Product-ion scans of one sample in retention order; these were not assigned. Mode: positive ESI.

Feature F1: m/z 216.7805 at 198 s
BEGIN PEAKS
peak 105.0728 81,
peak 107.0480 56,
peak 111.0737 22,
peak 113.0098 35,
peak 115.0511 28,
peak 119.0222 20,
peak 121.0400 24,
peak 121.0609 72,
peak 128.0561 32,
peak 133.0557 23,
peak 135.0484 26,
peak 136.0466 31,
peak 141.0626 100,
peak 142.0752 25,
peak 145.0964 28,
peak 155.0774 46,
peak 155.9803 21,
peak 156.0914 21,
peak 165.0800 30,
peak 170.0951 20
END PEAKS

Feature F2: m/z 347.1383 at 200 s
BEGIN PEAKS
peak 100.0245 57,
peak 110.0853 52,
peak 114.0858 66,
peak 114.0926 59,
peak 124.0490 66,
peak 135.1149 52,
peak 142.0752 82,
peak 142.0827 98,
peak 142.0903 68,
peak 143.0762 61,
peak 143.0838 100,
peak 143.0914 79,
peak 158.0970 52,
peak 159.9550 54,
peak 160.0675 59,
peak 160.0755 66,
peak 160.1157 61,
peak 162.1311 57,
peak 171.0656 61,
peak 172.1055 70,
peak 172.1138 77,
peak 177.0311 75,
peak 177.0395 80,
peak 193.0885 66,
peak 195.0882 66,
peak 195.0970 66,
peak 195.1059 52,
peak 205.0498 52,
peak 213.0660 75,
peak 213.0753 80,
peak 226.0417 55,
peak 226.0512 55,
peak 228.0705 61,
peak 228.0801 52,
peak 241.0546 54,
peak 289.1404 54
END PEAKS

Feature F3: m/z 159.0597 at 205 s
BEGIN PEAKS
peak 97.0615 41,
peak 97.0678 54,
peak 97.0740 24,
peak 98.9729 24,
peak 98.9792 44,
peak 98.9856 34,
peak 125.0980 39,
peak 128.0561 49,
peak 128.0633 66,
peak 128.0705 39,
peak 130.0257 34,
peak 130.0329 90,
peak 130.0401 100,
peak 130.0474 49,
peak 130.0546 22
END PEAKS

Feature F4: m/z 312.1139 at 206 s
BEGIN PEAKS
peak 95.0820 51,
peak 95.0882 46,
peak 105.0663 62,
peak 105.0728 67,
peak 105.0793 36,
peak 107.0414 52,
peak 107.0480 50,
peak 107.0808 52,
peak 107.0874 54,
peak 117.0625 36,
peak 117.0694 46,
peak 117.0763 39,
peak 119.0499 58,
peak 119.0568 66,
peak 119.0637 45,
peak 123.0466 37,
peak 123.0536 35,
peak 129.9460 33,
peak 129.9532 36,
peak 145.0428 37,
peak 145.0505 44,
peak 145.0887 32,
peak 149.0474 68,
peak 149.0552 100,
peak 149.0629 76,
peak 149.0707 37,
peak 162.0745 32,
peak 163.0381 31,
peak 163.0706 31,
peak 165.0881 31,
peak 175.0760 32,
peak 177.0564 42,
peak 195.0882 48,
peak 195.0970 43,
peak 201.0498 39,
peak 201.0588 42
END PEAKS

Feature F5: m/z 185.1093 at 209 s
BEGIN PEAKS
peak 95.0820 44,
peak 100.0753 50,
peak 100.0817 59,
peak 100.0881 37,
peak 104.0532 50,
peak 105.0728 37,
peak 107.0808 57,
peak 109.0681 63,
peak 109.1013 83,
peak 110.0586 46,
peak 111.0402 57,
peak 115.0238 48,
peak 116.9664 69,
peak 123.0747 70,
peak 127.0519 63,
peak 128.0633 100,
peak 129.0210 56,
peak 147.0383 48
END PEAKS

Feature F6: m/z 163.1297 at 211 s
BEGIN PEAKS
peak 103.0579 84,
peak 105.0597 100,
peak 109.0947 46
END PEAKS

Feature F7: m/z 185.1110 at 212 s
BEGIN PEAKS
peak 102.0353 45,
peak 104.0467 32,
peak 105.0402 54,
peak 105.0663 31,
peak 109.0681 26,
peak 109.0880 25,
peak 116.0204 41,
peak 117.0625 31,
peak 123.0395 40,
peak 123.0747 41,
peak 128.0705 45,
peak 129.0426 36,
peak 130.0257 100,
peak 141.0626 39,
peak 145.0581 50,
peak 147.0614 41,
peak 172.0972 26
END PEAKS

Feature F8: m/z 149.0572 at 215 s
BEGIN PEAKS
peak 125.0980 100,
peak 132.4776 100
END PEAKS

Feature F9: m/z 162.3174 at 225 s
BEGIN PEAKS
peak 103.0514 100,
peak 104.0532 77,
peak 105.0597 77,
peak 112.9625 47,
peak 118.9460 80,
peak 129.9822 90
END PEAKS

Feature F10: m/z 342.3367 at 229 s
BEGIN PEAKS
peak 105.0532 28,
peak 105.0597 38,
peak 105.0662 40,
peak 105.0728 36,
peak 105.0793 29,
peak 107.0743 47,
peak 107.0808 98,
peak 107.0874 100,
peak 107.0940 54,
peak 109.0615 24,
peak 110.0720 30,
peak 123.0465 35,
peak 123.0536 24,
peak 123.0677 33,
peak 123.0747 52,
peak 123.0818 36,
peak 123.1100 26,
peak 125.0483 24,
peak 128.1064 26,
peak 133.0704 27,
peak 133.0924 27,
peak 133.0997 46,
peak 133.1070 46,
peak 133.1143 25,
peak 137.0485 26,
peak 141.0475 46,
peak 141.0550 43,
peak 142.0827 29,
peak 157.0528 34,
peak 157.0608 28,
peak 160.0836 30,
peak 189.0415 39,
peak 189.0503 46,
peak 189.0590 29,
peak 195.0704 25,
peak 319.0679 26
END PEAKS

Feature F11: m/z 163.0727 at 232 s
BEGIN PEAKS
peak 105.0207 81,
peak 105.0662 100,
peak 115.0511 71,
peak 117.0557 62,
peak 122.0622 76,
peak 128.0561 48
END PEAKS

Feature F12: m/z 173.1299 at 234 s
BEGIN PEAKS
peak 95.0758 25,
peak 95.0820 28,
peak 99.9737 27,
peak 100.0690 31,
peak 100.0753 46,
peak 100.0817 30,
peak 105.0662 100,
peak 105.0988 34,
peak 116.0615 40,
peak 129.0570 94,
peak 130.0618 45,
peak 131.0851 88,
peak 133.0557 30,
peak 134.0612 33,
peak 135.0632 30,
peak 141.0626 75,
peak 143.0762 35,
peak 156.0835 46
END PEAKS

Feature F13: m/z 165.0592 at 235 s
BEGIN PEAKS
peak 106.0712 100,
peak 115.0442 100,
peak 119.0707 73
END PEAKS

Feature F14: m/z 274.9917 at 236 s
BEGIN PEAKS
peak 95.0386 38,
peak 95.0448 59,
peak 95.0510 41,
peak 96.1003 28,
peak 97.0240 29,
peak 98.0652 35,
peak 98.0715 41,
peak 98.0778 36,
peak 107.1006 28,
peak 123.0325 66,
peak 123.0395 100,
peak 123.0465 70,
peak 123.0536 28,
peak 133.0997 28,
peak 144.0883 34,
peak 149.0396 58,
peak 149.0474 61,
peak 149.0551 37,
peak 163.0706 38,
peak 167.0934 29,
peak 173.0483 35,
peak 173.0566 48,
peak 173.0650 53,
peak 173.0733 36,
peak 177.0986 35,
peak 177.1071 30,
peak 178.1313 40,
peak 178.1398 28,
peak 182.0946 28,
peak 189.1463 30,
peak 195.0881 68,
peak 195.0970 100,
peak 195.1059 73,
peak 195.1147 28,
peak 256.0722 28,
peak 256.0824 31
END PEAKS

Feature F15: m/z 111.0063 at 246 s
BEGIN PEAKS
peak 98.7077 85,
peak 98.7140 100,
peak 98.7204 69
END PEAKS

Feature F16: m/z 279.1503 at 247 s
BEGIN PEAKS
peak 95.0820 72,
peak 95.0882 86,
peak 95.0944 76,
peak 107.0414 66,
peak 107.0480 67,
peak 107.0546 59,
peak 107.0808 79,
peak 107.0874 100,
peak 107.0940 67,
peak 111.0804 62,
peak 119.0776 71,
peak 122.0272 66,
peak 123.0465 60,
peak 131.0706 64,
peak 131.0778 88,
peak 151.0233 57,
peak 151.0311 78,
peak 151.0389 59,
peak 159.1047 83,
peak 159.1127 93,
peak 173.0483 100,
peak 173.0566 93,
peak 177.0395 79,
peak 177.0479 66,
peak 192.0573 64,
peak 200.0694 83,
peak 200.0784 72,
peak 226.0512 95,
peak 226.0607 97,
peak 227.0836 64,
peak 227.0932 90,
peak 227.1028 59,
peak 236.0714 79,
peak 236.0812 95,
peak 236.0909 72,
peak 249.1378 64
END PEAKS

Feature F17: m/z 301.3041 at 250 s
BEGIN PEAKS
peak 105.0728 64,
peak 107.0808 71,
peak 108.0821 38,
peak 111.0135 57,
peak 119.0914 47,
peak 123.0395 40,
peak 125.0980 56,
peak 131.0851 38,
peak 143.0913 73,
peak 147.0460 92,
peak 147.0691 38,
peak 151.0389 75,
peak 157.0607 36,
peak 161.0574 47,
peak 175.0340 100,
peak 185.0547 51,
peak 189.0503 56,
peak 190.9938 38,
peak 197.0535 43
END PEAKS

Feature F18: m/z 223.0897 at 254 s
BEGIN PEAKS
peak 95.0820 22,
peak 97.0677 21,
peak 103.0514 55,
peak 105.0662 100,
peak 107.0480 63,
peak 109.0615 23,
peak 121.0190 18,
peak 121.0609 39,
peak 123.0395 66,
peak 129.0642 39,
peak 131.0487 20,
peak 132.0540 26,
peak 133.0630 19,
peak 135.0779 42,
peak 137.0559 72,
peak 145.0887 25,
peak 148.0489 35,
peak 163.0787 63
END PEAKS

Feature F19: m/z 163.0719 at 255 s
BEGIN PEAKS
peak 108.0557 81,
peak 118.0196 100,
peak 120.0776 84,
peak 128.0561 94
END PEAKS

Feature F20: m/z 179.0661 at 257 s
BEGIN PEAKS
peak 103.0514 88,
peak 105.0337 100,
peak 105.0727 81,
peak 115.0510 91,
peak 123.0465 93,
peak 131.0487 53,
peak 137.0559 49,
peak 143.0154 60,
peak 143.0458 49,
peak 161.0573 77
END PEAKS

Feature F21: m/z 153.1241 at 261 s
BEGIN PEAKS
peak 103.0514 100,
peak 134.0612 64
END PEAKS

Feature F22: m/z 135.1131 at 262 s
BEGIN PEAKS
peak 125.0980 100
END PEAKS

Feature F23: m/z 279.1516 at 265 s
BEGIN PEAKS
peak 95.0448 34,
peak 95.0510 28,
peak 107.0808 61,
peak 109.0947 30,
peak 119.0845 55,
peak 121.0050 24,
peak 121.0190 24,
peak 121.0609 36,
peak 123.0465 53,
peak 133.0630 24,
peak 139.0408 36,
peak 143.0382 24,
peak 143.0837 29,
peak 149.0629 100,
peak 163.0787 23,
peak 173.0566 38,
peak 187.0645 47,
peak 191.0992 23,
peak 194.0693 28,
peak 197.0624 31,
peak 210.0637 50
END PEAKS

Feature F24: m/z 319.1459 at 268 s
BEGIN PEAKS
peak 102.1251 56,
peak 105.0793 34,
peak 107.0874 23,
peak 109.0947 25,
peak 123.0465 55,
peak 149.0629 31,
peak 155.0774 23,
peak 159.1047 21,
peak 161.0493 33,
peak 163.0300 34,
peak 175.0256 25,
peak 175.0760 43,
peak 177.0564 43,
peak 185.0633 29,
peak 189.0503 33,
peak 203.0629 21,
peak 205.0406 100
END PEAKS

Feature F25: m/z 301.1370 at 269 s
BEGIN PEAKS
peak 95.0758 40,
peak 95.0820 77,
peak 95.0882 75,
peak 95.0944 63,
peak 95.1006 44,
peak 102.1251 41,
peak 102.1316 37,
peak 103.1224 49,
peak 103.1288 59,
peak 103.1353 38,
peak 107.0414 32,
peak 121.0609 35,
peak 123.0324 70,
peak 123.0395 100,
peak 123.0465 81,
peak 123.0536 51,
peak 124.0348 46,
peak 124.0419 41,
peak 161.0412 47,
peak 161.0493 37,
peak 163.0543 33,
peak 163.0624 70,
peak 163.0705 83,
peak 163.0787 61,
peak 163.0868 33,
peak 163.0949 36,
peak 173.0483 33,
peak 173.0566 32,
peak 175.0256 50,
peak 175.0340 50,
peak 188.1606 40,
peak 188.1693 36,
peak 205.0225 36,
peak 205.0316 34,
peak 226.0894 33,
peak 227.0836 36
END PEAKS

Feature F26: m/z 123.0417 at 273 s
BEGIN PEAKS
peak 115.1055 100
END PEAKS

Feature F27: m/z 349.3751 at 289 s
BEGIN PEAKS
peak 95.0820 63,
peak 95.0882 67,
peak 96.0505 80,
peak 96.0567 68,
peak 97.0615 100,
peak 97.0677 99,
peak 102.1123 65,
peak 102.1187 88,
peak 102.1251 63,
peak 105.0597 59,
peak 105.0662 93,
peak 105.0727 85,
peak 109.0615 58,
peak 131.0778 54,
peak 131.0851 54,
peak 135.1148 61,
peak 145.0963 61,
peak 172.0805 56,
peak 173.0900 65,
peak 177.0395 72,
peak 177.0479 69,
peak 191.0201 69,
peak 201.1218 66,
peak 205.0406 59,
peak 205.0497 66,
peak 213.0845 66,
peak 219.0591 56,
peak 229.1171 57,
peak 229.1267 66,
peak 241.0644 62,
peak 241.0742 63,
peak 243.0802 56,
peak 243.0901 86,
peak 243.1000 77,
peak 255.1279 59,
peak 255.1380 58
END PEAKS

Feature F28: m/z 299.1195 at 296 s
BEGIN PEAKS
peak 95.0758 42,
peak 95.0820 34,
peak 102.1251 90,
peak 105.0662 36,
peak 107.0808 32,
peak 119.0499 29,
peak 119.0845 26,
peak 121.0609 47,
peak 123.0465 34,
peak 143.0381 45,
peak 157.0607 38,
peak 160.0353 38,
peak 163.0300 29,
peak 169.0695 30,
peak 175.0340 100,
peak 175.0592 78,
peak 176.0353 47,
peak 183.0815 27,
peak 185.0547 45,
peak 187.0645 39,
peak 203.0629 29,
peak 223.0628 26
END PEAKS

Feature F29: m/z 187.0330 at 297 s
BEGIN PEAKS
peak 102.1251 16,
peak 103.0643 16,
peak 107.0414 14,
peak 115.0510 100,
peak 116.0478 48,
peak 127.0448 11,
peak 128.0561 43,
peak 130.0763 19,
peak 133.0630 15,
peak 141.0701 20,
peak 142.0676 13,
peak 144.0654 16,
peak 145.0887 18,
peak 147.0768 12,
peak 157.0607 20
END PEAKS

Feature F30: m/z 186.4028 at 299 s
BEGIN PEAKS
peak 95.0696 27,
peak 95.0758 27,
peak 102.1251 34,
peak 103.0579 35,
peak 114.0383 35,
peak 115.0510 100,
peak 117.0694 34,
peak 127.0519 44,
peak 128.0561 88,
peak 131.0705 36,
peak 135.0410 25,
peak 141.0626 36,
peak 142.0751 61,
peak 147.0460 41
END PEAKS

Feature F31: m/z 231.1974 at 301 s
BEGIN PEAKS
peak 105.0662 64,
peak 115.0510 98,
peak 119.0706 25,
peak 119.0984 25,
peak 123.0395 33,
peak 123.1170 25,
peak 128.0561 100,
peak 129.0714 53,
peak 133.0923 33,
peak 141.0701 49,
peak 142.0751 41,
peak 147.0383 25,
peak 152.0474 22,
peak 159.0647 27,
peak 160.0434 34,
peak 161.0735 24
END PEAKS

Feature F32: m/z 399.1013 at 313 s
BEGIN PEAKS
peak 117.0625 18,
peak 119.0845 21,
peak 134.0833 29,
peak 158.0809 15,
peak 165.0065 20,
peak 169.0612 19,
peak 185.0547 32,
peak 187.0732 100,
peak 203.0629 48,
peak 204.0687 37,
peak 205.0861 15,
peak 213.0474 19,
peak 215.0638 24,
peak 227.1410 17,
peak 229.0978 18,
peak 231.0727 15,
peak 233.0561 15,
peak 265.0007 18,
peak 285.0297 15
END PEAKS

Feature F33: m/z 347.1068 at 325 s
BEGIN PEAKS
peak 95.0448 44,
peak 95.0510 41,
peak 109.0615 35,
peak 125.0909 46,
peak 163.0300 48,
peak 169.0612 40,
peak 169.1190 52,
peak 185.0547 66,
peak 187.0645 41,
peak 187.1166 41,
peak 189.0677 44,
peak 191.0289 79,
peak 200.0154 39,
peak 203.0719 75,
peak 205.0406 100,
peak 211.0590 35,
peak 215.0544 34,
peak 225.0306 47,
peak 231.0920 64,
peak 277.0764 35,
peak 279.1205 44,
peak 339.1009 47
END PEAKS

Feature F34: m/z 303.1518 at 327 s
BEGIN PEAKS
peak 95.0758 40,
peak 95.0820 40,
peak 105.0662 40,
peak 117.0694 35,
peak 119.0845 55,
peak 123.0395 75,
peak 131.0487 35,
peak 147.0382 72,
peak 151.0389 47,
peak 159.0726 37,
peak 161.0654 58,
peak 163.0300 43,
peak 163.0705 46,
peak 173.0482 50,
peak 175.0340 100,
peak 175.0760 69,
peak 176.0353 45,
peak 185.0547 41,
peak 187.0732 90,
peak 189.0502 55,
peak 197.0534 53,
peak 199.0734 48,
peak 225.0878 37
END PEAKS

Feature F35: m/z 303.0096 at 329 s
BEGIN PEAKS
peak 107.0874 36,
peak 121.1028 36,
peak 123.0324 35,
peak 135.1148 36,
peak 137.0187 48,
peak 137.0485 31,
peak 149.0473 40,
peak 161.0573 60,
peak 163.0300 36,
peak 173.0566 81,
peak 175.0340 100,
peak 175.0676 31,
peak 177.0479 40,
peak 185.0547 57,
peak 187.0732 52,
peak 189.0852 29,
peak 197.0891 30,
peak 201.0947 35,
peak 215.0730 34
END PEAKS

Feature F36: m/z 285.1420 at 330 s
BEGIN PEAKS
peak 102.1251 49,
peak 103.0514 53,
peak 107.0808 89,
peak 121.1028 93,
peak 125.1122 49,
peak 133.0777 46,
peak 147.0382 100,
peak 148.0488 54,
peak 163.1516 46,
peak 171.1154 54,
peak 175.0676 61,
peak 188.0822 53,
peak 189.0764 53,
peak 212.0751 86,
peak 213.0752 73,
peak 224.0789 57,
peak 241.1136 39,
peak 252.1138 50
END PEAKS

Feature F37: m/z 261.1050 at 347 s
BEGIN PEAKS
peak 97.0427 51,
peak 97.9583 46,
peak 97.9646 54,
peak 100.9285 56,
peak 100.9349 49,
peak 102.1315 49,
peak 103.0450 66,
peak 103.0514 86,
peak 103.0579 53,
peak 105.0662 69,
peak 105.0727 61,
peak 109.0880 58,
peak 109.0946 100,
peak 109.1013 80,
peak 112.0261 49,
peak 112.0329 68,
peak 115.0578 51,
peak 115.0646 56,
peak 121.0679 53,
peak 121.0749 47,
peak 121.1098 56,
peak 128.0633 53,
peak 129.0570 75,
peak 129.0642 92,
peak 129.0714 64,
peak 130.9906 63,
peak 130.9978 85,
peak 131.0051 47,
peak 142.0751 46,
peak 156.0834 59,
peak 163.1111 46,
peak 163.1192 56,
peak 171.1154 46,
peak 175.0592 46,
peak 184.1142 61,
peak 184.1228 47
END PEAKS

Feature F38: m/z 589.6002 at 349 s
BEGIN PEAKS
peak 171.1154 35,
peak 187.1340 51,
peak 187.1427 48,
peak 200.1322 43,
peak 200.1412 45,
peak 209.1075 39,
peak 209.1167 60,
peak 209.1258 44,
peak 231.1113 35,
peak 235.0576 39,
peak 239.1257 35,
peak 249.1678 51,
peak 249.1778 88,
peak 249.1879 60,
peak 251.0863 43,
peak 251.0963 37,
peak 274.1347 37,
peak 275.1241 45,
peak 275.1346 42,
peak 285.1047 37,
peak 293.1281 45,
peak 293.1390 35,
peak 303.1729 35,
peak 303.1840 40,
peak 303.1951 41,
peak 303.2061 39,
peak 306.1994 44,
peak 324.1932 40,
peak 324.2047 36,
peak 324.6737 36,
peak 332.1547 36,
peak 332.1663 68,
peak 332.1779 54,
peak 411.6648 100,
peak 411.6905 80,
peak 411.7679 56
END PEAKS

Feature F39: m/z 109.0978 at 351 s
BEGIN PEAKS
peak 104.3903 100,
peak 104.3968 100
END PEAKS

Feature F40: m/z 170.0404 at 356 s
BEGIN PEAKS
peak 100.0308 71,
peak 100.0372 100,
peak 100.0435 65,
peak 115.0442 74,
peak 116.0546 85,
peak 117.0694 62
END PEAKS

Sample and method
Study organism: Fungi
Acquired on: micrOTOF
Preparation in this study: Crude extracts of fungal pure cultures analysed by UPLC-HR-ESI-MS/MS on a micrOTOF instrument.
Sample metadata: method: UPLC-HR-ESI-MS/MS micrOTOF; material: crude extract of pure culture; setting: root endosphere of plants, Europe
Title: Metabolomics-based chemotaxonomy of root endophytic fungi - UPLC-HR-ESI-MS/MS dataset
Keywords: Endophytes, Fungi
